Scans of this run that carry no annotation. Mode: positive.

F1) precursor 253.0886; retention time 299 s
{"mz": [59.0643, 116.9687, 134.9789, 195.0359, 253.0890], "intensity": [0.449, 0.860, 0.054, 1.000, 0.098]}

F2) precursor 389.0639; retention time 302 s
{"mz": [116.9683, 134.9785, 195.0355, 371.0536, 389.0650], "intensity": [0.345, 0.047, 1.000, 0.180, 0.048]}

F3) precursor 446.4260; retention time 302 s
{"mz": [139.0749, 290.2933, 428.3866], "intensity": [0.060, 0.060, 1.000]}

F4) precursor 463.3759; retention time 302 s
{"mz": [116.9677, 137.0592, 177.0930, 195.0338, 403.3613, 445.3527], "intensity": [0.073, 0.079, 0.270, 0.756, 0.680, 1.000]}

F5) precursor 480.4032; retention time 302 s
{"mz": [83.0869, 121.0962, 137.0605, 139.0788, 174.1483, 217.1209, 289.2849, 307.2989, 427.3571, 445.3689, 445.3954, 463.3843, 480.3997], "intensity": [0.046, 0.042, 0.059, 0.289, 0.067, 0.056, 0.210, 0.108, 0.079, 1.000, 0.134, 0.096, 0.514]}

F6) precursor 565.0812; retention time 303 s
{"mz": [195.0356, 310.9966, 329.0058, 371.0534, 565.0844], "intensity": [0.260, 0.053, 0.143, 1.000, 0.080]}

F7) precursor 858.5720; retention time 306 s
{"mz": [59.0633, 59.0724, 184.0742, 257.1847, 262.2579, 306.9980, 514.8610, 516.4733, 534.4777, 773.5137, 798.4614, 798.4880, 800.5860, 858.5818], "intensity": [0.035, 0.020, 0.080, 0.019, 0.056, 0.021, 0.020, 0.061, 0.035, 0.033, 0.126, 0.068, 0.034, 1.000]}

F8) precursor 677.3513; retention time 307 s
{"mz": [184.0734, 185.0770, 186.0790, 617.1761], "intensity": [1.000, 0.276, 0.070, 0.072]}

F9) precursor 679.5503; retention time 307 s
{"mz": [59.0640, 59.0745, 87.1042, 184.0741, 185.0760, 186.0797, 187.0860, 188.0915, 679.5536], "intensity": [0.057, 0.020, 0.018, 0.281, 0.209, 0.171, 0.045, 0.013, 1.000]}

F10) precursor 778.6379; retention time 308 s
{"mz": [104.1096, 184.0732, 184.0958, 595.4647, 638.4437, 694.5240, 697.5151, 760.6011, 778.6415], "intensity": [0.064, 0.489, 0.022, 0.026, 0.040, 0.098, 0.056, 0.088, 1.000]}

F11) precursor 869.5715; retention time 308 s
{"mz": [184.0736, 675.5404, 869.5670], "intensity": [0.306, 1.000, 0.154]}

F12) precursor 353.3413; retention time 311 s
{"mz": [69.0728, 146.8740, 148.8896, 232.9833, 250.9921, 285.2773, 285.2949, 293.0032, 353.3396], "intensity": [0.307, 0.205, 0.215, 0.850, 0.050, 0.060, 0.060, 0.657, 1.000]}

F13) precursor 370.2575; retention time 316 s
{"mz": [81.0751, 86.0973, 118.9191, 136.9290, 162.9485, 180.9804, 184.0724, 222.0226, 262.2539, 361.2509, 370.2588], "intensity": [0.027, 0.056, 0.050, 0.035, 0.571, 0.027, 0.027, 0.045, 0.356, 0.448, 1.000]}

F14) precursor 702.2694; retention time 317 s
{"mz": [125.0002, 184.0733, 185.0765, 683.5484], "intensity": [0.061, 1.000, 0.094, 0.045]}

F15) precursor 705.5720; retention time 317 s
{"mz": [125.0010, 163.1136, 184.0727, 185.0771, 186.0769, 187.0800, 219.1740, 576.2645, 632.3217, 687.5372, 687.5705, 703.3224, 705.5710], "intensity": [0.015, 0.014, 0.200, 0.112, 0.111, 0.028, 0.032, 0.015, 0.012, 0.008, 0.008, 0.014, 1.000]}

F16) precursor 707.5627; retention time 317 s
{"mz": [184.0692, 494.4895, 500.4675, 518.4888, 524.4982, 524.5358, 648.4922, 705.3589, 707.5638], "intensity": [0.010, 0.020, 0.012, 0.009, 0.127, 0.010, 0.205, 0.010, 1.000]}

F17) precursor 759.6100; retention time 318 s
{"mz": [184.0729, 701.5566, 759.6055], "intensity": [0.290, 1.000, 0.109]}

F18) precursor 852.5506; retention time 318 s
{"mz": [184.0716, 575.4999, 835.5215, 852.5485], "intensity": [0.254, 0.563, 0.104, 1.000]}

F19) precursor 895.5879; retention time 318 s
{"mz": [184.0729, 701.5576, 895.5857], "intensity": [0.210, 1.000, 0.193]}

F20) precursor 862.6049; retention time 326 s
{"mz": [184.0736, 804.5516, 844.6041, 862.6071], "intensity": [0.143, 1.000, 0.048, 0.188]}

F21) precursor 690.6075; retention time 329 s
{"mz": [184.0735, 185.0761], "intensity": [1.000, 0.204]}

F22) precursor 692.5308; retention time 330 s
{"mz": [184.0732, 185.0772, 186.0773, 674.5743], "intensity": [1.000, 0.355, 0.218, 0.062]}

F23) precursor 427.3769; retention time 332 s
{"mz": [71.0867, 93.0738, 121.1001, 121.1176, 139.1144, 165.0915, 177.1018, 185.1186, 203.1318, 232.9921, 297.2446, 315.2554, 324.9032, 427.3726], "intensity": [0.187, 0.077, 0.088, 0.088, 0.236, 0.103, 0.142, 0.857, 0.076, 0.474, 0.229, 0.189, 0.080, 1.000]}

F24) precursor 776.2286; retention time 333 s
{"mz": [184.0727, 223.0659, 266.9986, 281.0511, 297.0810, 341.0158, 355.0706, 371.1015, 429.0910, 445.1191, 503.1102, 519.1380, 741.1952, 776.2316], "intensity": [0.166, 0.054, 0.057, 0.198, 0.063, 0.139, 0.415, 0.446, 0.208, 0.233, 0.174, 0.066, 0.205, 1.000]}

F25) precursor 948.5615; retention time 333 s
{"mz": [184.0729, 754.5352, 948.5652], "intensity": [0.108, 1.000, 0.286]}

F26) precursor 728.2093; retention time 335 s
{"mz": [125.0000, 184.0740], "intensity": [0.053, 1.000]}

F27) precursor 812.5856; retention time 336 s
{"mz": [184.0732, 752.5153, 754.5383, 794.6003, 794.6310], "intensity": [0.421, 0.097, 1.000, 0.079, 0.049]}

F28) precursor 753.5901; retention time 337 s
{"mz": [146.9834, 184.0730, 548.4785, 570.4553, 693.4324, 694.4482, 694.4985, 751.2404, 753.5826], "intensity": [0.023, 0.304, 0.021, 0.116, 0.018, 0.144, 0.015, 0.014, 1.000]}

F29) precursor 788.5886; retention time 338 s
{"mz": [184.0728, 594.4869, 730.5344, 788.5782], "intensity": [0.250, 0.065, 1.000, 0.430]}

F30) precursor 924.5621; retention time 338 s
{"mz": [184.0722, 643.4698, 730.5392, 924.5672], "intensity": [0.132, 0.040, 1.000, 0.254]}

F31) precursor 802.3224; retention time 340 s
{"mz": [203.1432, 219.1749, 220.1781, 743.4599, 784.5245, 785.5279], "intensity": [0.042, 1.000, 0.339, 0.042, 0.130, 0.290]}

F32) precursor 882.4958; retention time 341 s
{"mz": [184.0734, 203.1439, 219.1732, 317.1409, 446.1595, 476.3165, 578.2587, 664.3298, 742.4226, 778.5288, 822.4640, 879.7100, 882.4937], "intensity": [0.009, 0.005, 0.031, 0.019, 0.113, 0.010, 0.006, 0.102, 0.006, 0.012, 0.020, 0.017, 1.000]}

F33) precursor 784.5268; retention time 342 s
{"mz": [184.0735, 219.1731], "intensity": [0.414, 1.000]}

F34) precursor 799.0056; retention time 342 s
{"mz": [184.0740, 219.1729, 726.5624], "intensity": [1.000, 0.504, 0.204]}

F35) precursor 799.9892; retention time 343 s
{"mz": [184.0718, 217.0158], "intensity": [1.000, 0.115]}

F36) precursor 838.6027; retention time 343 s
{"mz": [184.0739, 578.5172, 780.5511, 838.5998], "intensity": [0.153, 0.042, 1.000, 0.152]}

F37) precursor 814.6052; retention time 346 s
{"mz": [184.0731, 631.4731, 756.5519, 814.5963], "intensity": [0.193, 0.061, 1.000, 0.222]}

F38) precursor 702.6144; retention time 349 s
{"mz": [184.0732, 308.2966], "intensity": [1.000, 0.068]}

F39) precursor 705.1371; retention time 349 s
{"mz": [125.0006, 184.0742, 185.0769], "intensity": [0.050, 1.000, 0.180]}

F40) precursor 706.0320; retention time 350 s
{"mz": [125.0013, 184.0741, 185.0774, 186.0775], "intensity": [0.043, 1.000, 0.314, 0.131]}

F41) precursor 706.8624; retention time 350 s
{"mz": [184.0742, 185.0773, 186.0783, 187.0813], "intensity": [1.000, 0.445, 0.355, 0.048]}

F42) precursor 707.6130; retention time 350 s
{"mz": [184.0739, 185.0772, 186.0775, 187.0813], "intensity": [1.000, 0.398, 0.447, 0.093]}

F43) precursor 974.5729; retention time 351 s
{"mz": [184.0733, 780.5533, 974.5794], "intensity": [0.113, 1.000, 0.240]}

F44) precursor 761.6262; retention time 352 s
{"mz": [184.0730, 686.2474, 703.5750], "intensity": [0.494, 0.041, 1.000]}

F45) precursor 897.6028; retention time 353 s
{"mz": [184.0733, 703.5733, 897.5993], "intensity": [0.222, 1.000, 0.171]}

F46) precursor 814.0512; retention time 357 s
{"mz": [104.1098, 125.0070, 166.0673, 184.0740, 185.0765, 502.3201, 673.9247, 756.5555, 793.8917, 814.0489], "intensity": [0.061, 0.101, 0.058, 0.874, 0.123, 0.304, 0.117, 0.414, 0.085, 1.000]}

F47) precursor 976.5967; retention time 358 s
{"mz": [184.0739, 782.5656, 976.5980], "intensity": [0.105, 1.000, 0.177]}

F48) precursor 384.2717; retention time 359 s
{"mz": [104.1094, 118.9232, 147.1171, 162.9459, 180.9617, 184.0724, 222.0197, 262.2538, 264.2602, 264.2732, 266.1654, 284.3166, 375.2675, 384.2737], "intensity": [0.015, 0.054, 0.016, 0.257, 0.020, 0.029, 0.134, 0.124, 0.016, 0.016, 0.024, 0.022, 0.221, 1.000]}

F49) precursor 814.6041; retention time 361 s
{"mz": [184.0728, 673.5161, 756.5520, 779.5556, 811.9619], "intensity": [0.894, 0.057, 1.000, 0.058, 0.055]}

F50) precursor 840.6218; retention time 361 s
{"mz": [184.0734, 782.5679, 840.6152], "intensity": [0.171, 1.000, 0.297]}

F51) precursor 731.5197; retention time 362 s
{"mz": [184.0731, 185.0764, 186.0780], "intensity": [1.000, 0.301, 0.108]}

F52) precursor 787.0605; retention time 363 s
{"mz": [184.0746, 427.0172, 622.9402, 640.2736, 708.4500], "intensity": [1.000, 0.129, 0.156, 0.079, 0.166]}

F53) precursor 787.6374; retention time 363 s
{"mz": [184.0733, 185.0776, 187.0753, 478.3361, 550.3039, 551.3399, 623.5037, 624.5150, 708.4451, 728.4642, 728.4956, 729.5972, 729.6332, 785.0490], "intensity": [1.000, 0.220, 0.049, 0.221, 0.230, 0.105, 0.045, 0.089, 0.111, 0.241, 0.048, 0.449, 0.144, 0.050]}

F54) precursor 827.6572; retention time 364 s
{"mz": [184.0731, 185.0754, 478.3328, 479.3394, 550.3326, 551.3417, 553.3261, 627.5356, 662.9161, 698.9343, 708.4703, 827.6615], "intensity": [0.813, 0.101, 0.072, 0.083, 0.120, 0.037, 0.037, 0.066, 0.033, 0.042, 0.034, 1.000]}

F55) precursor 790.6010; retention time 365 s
{"mz": [184.0739, 649.5265, 732.5497], "intensity": [1.000, 0.390, 0.641]}

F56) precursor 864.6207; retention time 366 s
{"mz": [184.0732, 540.5354, 806.5691, 864.6263], "intensity": [0.174, 0.071, 1.000, 0.142]}

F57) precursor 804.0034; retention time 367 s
{"mz": [86.1011, 124.9972, 184.0723, 185.0738, 782.5759, 783.5606, 784.5818], "intensity": [0.042, 0.043, 1.000, 0.165, 0.163, 0.054, 0.072]}

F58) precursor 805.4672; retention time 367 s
{"mz": [184.0725, 621.4851, 622.4885, 746.4752], "intensity": [1.000, 0.058, 0.178, 0.143]}

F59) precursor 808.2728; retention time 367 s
{"mz": [124.9997, 184.0736, 185.0755, 805.0019], "intensity": [0.063, 1.000, 0.187, 0.046]}

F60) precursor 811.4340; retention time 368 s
{"mz": [124.9936, 184.0727, 185.0771, 185.0877, 186.0748, 186.0838, 187.0820, 626.5359, 746.4789, 781.0692, 805.5505], "intensity": [0.078, 1.000, 0.227, 0.054, 0.212, 0.041, 0.054, 0.223, 0.081, 0.194, 0.113]}

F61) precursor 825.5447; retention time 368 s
{"mz": [184.0729, 478.3275, 478.3615, 642.5129, 766.5389, 825.5415], "intensity": [1.000, 0.315, 0.105, 0.365, 0.710, 0.552]}

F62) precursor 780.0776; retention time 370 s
{"mz": [184.0743, 185.0740, 758.5657, 759.5732, 760.5615, 760.5918], "intensity": [0.679, 0.090, 1.000, 0.887, 0.133, 0.288]}

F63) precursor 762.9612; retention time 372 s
{"mz": [124.9988, 184.0731, 185.0778, 186.0781, 187.0811, 496.3427, 758.5647], "intensity": [0.128, 1.000, 0.291, 0.315, 0.061, 0.050, 0.360]}

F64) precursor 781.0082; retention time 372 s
{"mz": [146.9812, 184.0725, 441.2419, 575.5005, 575.5236, 597.4927, 721.4713, 759.5734, 760.5716, 778.0729], "intensity": [0.186, 0.630, 0.145, 0.100, 0.066, 0.732, 1.000, 0.178, 0.267, 0.360]}

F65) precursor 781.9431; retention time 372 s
{"mz": [184.0733, 598.4857, 722.4768], "intensity": [1.000, 0.076, 0.076]}

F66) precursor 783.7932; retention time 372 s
{"mz": [125.0003, 184.0735, 184.8552, 185.0754, 781.0869], "intensity": [0.096, 1.000, 0.062, 0.367, 0.151]}

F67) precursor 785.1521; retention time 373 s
{"mz": [125.0002, 184.0726, 185.0754, 186.0777, 783.5673], "intensity": [0.074, 1.000, 0.359, 0.090, 0.212]}

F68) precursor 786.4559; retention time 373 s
{"mz": [184.0734, 185.0748, 186.0771, 187.0836, 502.3717], "intensity": [1.000, 0.344, 0.480, 0.163, 0.041]}

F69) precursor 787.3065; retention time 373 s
{"mz": [125.0087, 184.0745, 185.0795, 186.0778, 187.0813, 502.3385, 528.3807, 758.5780, 759.5671], "intensity": [0.095, 1.000, 0.482, 0.609, 0.194, 0.191, 0.098, 0.234, 0.059]}

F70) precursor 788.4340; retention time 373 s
{"mz": [184.0709, 185.0745, 186.0766, 729.4809, 758.5566, 758.5831, 782.5986, 783.5676], "intensity": [0.346, 0.112, 0.067, 1.000, 0.476, 0.113, 0.207, 0.138]}

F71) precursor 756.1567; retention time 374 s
{"mz": [124.9975, 184.0721, 185.0742, 575.5174], "intensity": [0.066, 1.000, 0.108, 0.048]}

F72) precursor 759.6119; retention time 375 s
{"mz": [125.0002, 184.0733, 184.8552, 185.0754, 757.1656], "intensity": [0.095, 1.000, 0.053, 0.370, 0.130]}

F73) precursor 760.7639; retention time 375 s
{"mz": [125.0003, 184.0734, 185.0759, 186.0776, 758.1662], "intensity": [0.072, 1.000, 0.529, 0.280, 0.123]}

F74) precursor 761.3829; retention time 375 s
{"mz": [125.0006, 184.0733, 185.0761, 186.0778], "intensity": [0.055, 1.000, 0.386, 0.204]}

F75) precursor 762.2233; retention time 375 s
{"mz": [124.9999, 184.0733, 185.0757, 186.0776, 187.0812, 758.5605], "intensity": [0.044, 1.000, 0.411, 0.321, 0.048, 0.053]}

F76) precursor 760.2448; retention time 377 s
{"mz": [125.0010, 184.0740, 185.0765], "intensity": [0.059, 1.000, 0.193]}

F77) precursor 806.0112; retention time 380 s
{"mz": [184.0733, 185.0758, 622.4929, 623.4811, 623.5029, 746.4743, 747.5148, 747.5572, 784.5624, 784.5854, 785.5882, 785.6324, 786.5870, 803.9892], "intensity": [1.000, 0.110, 0.345, 0.058, 0.134, 0.168, 0.273, 0.147, 0.072, 0.466, 0.560, 0.100, 0.108, 0.065]}

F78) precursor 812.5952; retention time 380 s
{"mz": [184.0724, 185.0747, 186.0772, 187.0814, 341.3057, 627.5313, 629.4866, 753.4839, 812.5965], "intensity": [0.118, 0.052, 0.056, 0.009, 0.020, 0.170, 0.012, 0.047, 1.000]}

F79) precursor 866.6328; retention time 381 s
{"mz": [184.0730, 808.5854, 866.6306], "intensity": [0.162, 1.000, 0.122]}

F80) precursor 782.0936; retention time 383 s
{"mz": [184.0726, 185.0725, 598.4921], "intensity": [1.000, 0.052, 0.048]}

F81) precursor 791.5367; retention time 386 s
{"mz": [184.0733, 185.0780, 481.3534, 649.5228, 650.5200, 789.0804], "intensity": [1.000, 0.087, 0.057, 0.090, 0.733, 0.059]}

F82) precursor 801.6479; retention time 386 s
{"mz": [184.0740, 463.3286, 784.5907, 796.5891, 801.6435], "intensity": [0.502, 0.069, 0.022, 0.126, 1.000]}

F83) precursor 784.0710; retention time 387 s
{"mz": [125.0002, 184.0738, 185.0772, 782.0917], "intensity": [0.060, 1.000, 0.069, 0.088]}

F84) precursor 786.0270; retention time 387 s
{"mz": [125.0005, 184.0737, 185.0765], "intensity": [0.046, 1.000, 0.169]}

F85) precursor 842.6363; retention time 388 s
{"mz": [184.0731, 784.5826], "intensity": [0.231, 1.000]}

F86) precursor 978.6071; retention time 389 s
{"mz": [184.0727, 784.5839, 978.6207], "intensity": [0.117, 1.000, 0.162]}

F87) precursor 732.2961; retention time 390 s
{"mz": [125.0001, 184.0734, 185.0761, 713.5983], "intensity": [0.065, 1.000, 0.083, 0.041]}

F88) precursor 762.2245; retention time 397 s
{"mz": [125.0008, 184.0741, 185.0768, 760.5811], "intensity": [0.063, 1.000, 0.160, 0.068]}

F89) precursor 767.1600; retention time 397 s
{"mz": [184.0742, 581.5392, 625.4899, 625.5214, 625.5513, 626.5190], "intensity": [1.000, 0.222, 0.051, 0.846, 0.058, 0.094]}

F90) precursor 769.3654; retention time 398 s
{"mz": [125.0013, 184.0735, 185.0772, 760.5863], "intensity": [0.044, 1.000, 0.074, 0.727]}

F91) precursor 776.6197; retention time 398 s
{"mz": [184.0738, 385.2749, 386.2768, 387.2790, 390.2776, 391.2798, 392.2848, 509.2881, 633.5342, 634.5210, 635.5284, 635.5527, 758.5422, 774.0811], "intensity": [0.249, 0.483, 1.000, 0.666, 0.431, 0.480, 0.256, 0.049, 0.078, 0.101, 0.401, 0.057, 0.077, 0.052]}

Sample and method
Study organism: Homo sapiens/Rattus norvegicus
This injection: method: QTOF positive mode
Study: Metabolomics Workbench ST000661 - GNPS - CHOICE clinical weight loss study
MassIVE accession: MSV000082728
